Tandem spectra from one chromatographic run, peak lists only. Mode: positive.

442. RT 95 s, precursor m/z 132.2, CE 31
86.2:999

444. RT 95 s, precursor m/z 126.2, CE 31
109.1:999

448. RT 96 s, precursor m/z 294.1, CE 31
276.1:999

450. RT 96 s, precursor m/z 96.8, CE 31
55.2:480
67.1:66
68.5:225
69.2:999
79.1:796
79.7:28

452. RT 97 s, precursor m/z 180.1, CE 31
86.1:56
105.1:37
110.1:255
132.6:123
133.2:289
134.2:574
135.1:462
137.2:984
138.2:127
147.0:59
151.0:86
152.1:37
153.1:41
161.1:140
162.1:437
163.2:999
165.2:86
180.2:529

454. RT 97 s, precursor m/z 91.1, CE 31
59.2:109
61.2:112
62.4:152
72.2:999
73.2:816
74.1:306
91.1:141

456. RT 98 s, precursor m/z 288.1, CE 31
270.2:999

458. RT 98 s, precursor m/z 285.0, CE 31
153.1:999

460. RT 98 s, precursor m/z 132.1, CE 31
86.2:999

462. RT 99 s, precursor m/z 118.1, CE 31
72.1:999

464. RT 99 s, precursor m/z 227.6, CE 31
186.0:25
199.2:24
204.7:43
209.2:30
210.4:116
219.2:999

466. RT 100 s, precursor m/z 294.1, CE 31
276.1:999

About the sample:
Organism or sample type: Rattus norvegicus
Instrument: Thermo Q Exactive Orbitrap
Material: brain tissue
Method: positive mode, reversed phase C18-PFP
Sample: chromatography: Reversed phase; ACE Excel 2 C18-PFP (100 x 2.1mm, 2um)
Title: Cocaine administration and withdrawal
